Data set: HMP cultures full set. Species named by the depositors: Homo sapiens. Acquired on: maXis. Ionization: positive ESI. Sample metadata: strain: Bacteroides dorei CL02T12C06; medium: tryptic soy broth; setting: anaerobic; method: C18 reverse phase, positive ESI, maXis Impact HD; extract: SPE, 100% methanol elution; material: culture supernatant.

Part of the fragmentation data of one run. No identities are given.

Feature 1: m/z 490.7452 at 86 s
strong (>30%): 360.688 361.189
medium (5-30%): 116.070 110.071 361.690 129.102
weak (<5%): 244.131 84.080 261.125 120.081 176.118 217.131 289.158 86.097

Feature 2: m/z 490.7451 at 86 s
strong (>30%): 360.687 361.190
medium (5-30%): 129.102 110.071 116.071 361.690 244.130 261.123
weak (<5%): 84.080 245.129 341.182 488.251 303.154 229.153

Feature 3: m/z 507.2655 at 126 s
strong (>30%): 507.265 110.070
medium (5-30%): 244.165 266.162 129.102 84.080 377.191
weak (<5%): 226.154 147.112 245.170 395.204 434.211 248.149 438.738

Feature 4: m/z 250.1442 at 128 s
strong (>30%): 204.139 250.146
medium (5-30%): 119.073 205.143 120.079 118.064 186.128 86.096 103.054 91.055
weak (<5%): 121.082 232.134 86.059 105.068

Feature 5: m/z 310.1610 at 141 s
strong (>30%): 244.161 104.051
medium (5-30%): 217.129 147.109 245.127 120.078 84.079 245.160 286.161 129.100 226.151 130.083 279.112
weak (<5%): 199.113

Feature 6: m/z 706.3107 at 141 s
strong (>30%): 428.206
medium (5-30%): 331.155 429.210 706.310 226.115 251.117 234.105 216.094 217.079
weak (<5%): 314.129 244.125 198.120 206.096 279.111

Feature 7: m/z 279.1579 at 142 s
strong (>30%): 86.092
medium (5-30%): 211.135 84.077 166.079 244.118 129.096 84.041 120.076 183.140 130.043 87.096 197.156 279.158 212.137

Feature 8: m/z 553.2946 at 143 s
strong (>30%): 244.112 553.295
medium (5-30%): 147.066 183.136 211.129 245.109 130.040 343.173 86.090 310.191 227.087
weak (<5%): 169.122 440.218 136.065

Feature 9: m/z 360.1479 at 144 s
strong (>30%): 213.097 229.126 217.106 245.098 120.065 360.148
medium (5-30%): 116.056 104.039 201.080 229.073 230.129 214.100 218.109 246.103

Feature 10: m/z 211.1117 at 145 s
strong (>30%): 211.112
medium (5-30%): 86.083 183.121 154.050
weak (<5%): 138.106 98.044 153.043 155.131 114.074 195.062 184.123 87.086 127.064 194.085

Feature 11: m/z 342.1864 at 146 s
strong (>30%): 229.120
medium (5-30%): 86.083 342.187 230.123 211.112 199.149 183.122
weak (<5%): 227.141 231.132 116.053 132.080 212.116

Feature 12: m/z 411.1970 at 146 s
strong (>30%): 215.106 298.131 139.102 197.098 195.083
medium (5-30%): 411.196 153.079 169.107 167.092 216.109 181.070 116.052 86.083 83.047

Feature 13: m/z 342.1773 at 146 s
strong (>30%): 229.113
medium (5-30%): 342.177 86.080 211.106 183.116 230.116
weak (<5%): 199.144 227.135 231.125 116.049 212.109 126.032 184.119

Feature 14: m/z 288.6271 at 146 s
strong (>30%): 110.051 116.049 251.105 223.115
medium (5-30%): 178.102 86.081 252.108
weak (<5%): 111.054 224.119 138.042 83.045 95.042 161.080 179.104

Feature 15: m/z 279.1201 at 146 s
strong (>30%): 86.081 120.059
medium (5-30%): 166.056 279.122 121.062 87.084
weak (<5%): 167.059 233.125 103.035 116.049 132.079 232.075 136.049 84.029

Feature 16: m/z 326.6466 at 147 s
strong (>30%): 244.085 185.131 86.081
medium (5-30%): 169.103 147.050 213.121 197.093 227.062 310.156 130.026 245.088 84.029
weak (<5%): 186.134 191.112

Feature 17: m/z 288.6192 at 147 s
strong (>30%): 110.048 116.046 251.098 223.109
medium (5-30%): 178.097 86.078 252.101 224.111
weak (<5%): 111.051 138.038 161.076 117.049 206.085 95.040

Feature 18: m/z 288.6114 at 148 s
strong (>30%): 110.045 116.043 251.091 223.103
medium (5-30%): 86.076 178.092 252.094 224.106 111.048
weak (<5%): 161.071 117.046 138.033 83.041 206.081

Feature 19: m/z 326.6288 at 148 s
strong (>30%): 244.072 185.121 86.075
medium (5-30%): 128.077 169.094 147.041 213.110 227.049 130.019 310.140 197.082 84.025 245.076 213.074

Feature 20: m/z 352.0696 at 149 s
strong (>30%): 136.026 217.050
medium (5-30%): 85.042 169.042 352.070 137.028
weak (<5%): 218.054 119.004 86.045 170.044 85.006

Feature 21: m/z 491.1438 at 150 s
strong (>30%): 229.089
medium (5-30%): 136.036 344.082 230.091 235.076 120.045 213.062 245.058
weak (<5%): 263.063 217.071 199.050 227.037 374.062 183.060

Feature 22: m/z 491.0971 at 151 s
strong (>30%): 229.082 491.094 344.073 120.042
medium (5-30%): 136.033 213.056 245.051 199.045 217.066 229.047 374.053 227.030 345.075 230.085

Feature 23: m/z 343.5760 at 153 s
strong (>30%): 229.070 86.064 214.050 116.028 142.045
medium (5-30%): 169.046 185.097 156.037 197.033 112.045 127.039 186.068 120.036 311.063

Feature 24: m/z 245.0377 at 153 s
strong (>30%): 245.038 154.017 120.036
medium (5-30%): 217.053 153.008 172.048
weak (<5%): 155.018 98.023 86.065 218.054 125.025 148.020 121.039 137.021

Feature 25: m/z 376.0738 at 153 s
strong (>30%): 229.064 376.074 120.033
medium (5-30%): 217.048 245.031 230.067
weak (<5%): 86.062 246.035 218.050 121.035 132.049 103.013 183.077

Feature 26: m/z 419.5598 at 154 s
strong (>30%): 230.022 337.089 155.019 365.073
medium (5-30%): 217.047 183.077 245.031 213.002 399.046 127.036 231.025 120.033 252.034 133.008

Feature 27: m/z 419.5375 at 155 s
strong (>30%): 230.009 337.072
medium (5-30%): 365.054 217.037 155.011 399.023 212.990 183.066 245.018 231.011 86.057 127.030 252.019 133.001

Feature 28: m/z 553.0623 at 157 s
strong (>30%): 326.047 229.042
medium (5-30%): 360.015 327.050 200.041 263.009 228.022 155.041 86.054
weak (<5%): 230.044 325.027 141.032 183.022 125.993

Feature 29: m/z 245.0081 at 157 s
strong (>30%): 245.008 120.021
medium (5-30%): 153.998 217.026 98.012 172.030
weak (<5%): 121.028 103.003 99.016 116.998 156.009 152.984 117.999 148.005

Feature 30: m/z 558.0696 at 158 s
strong (>30%): 360.025
medium (5-30%): 263.017 361.027
weak (<5%): 199.052 171.069 264.019 229.049 362.029 327.059 326.055 125.996 296.060 195.023 328.059
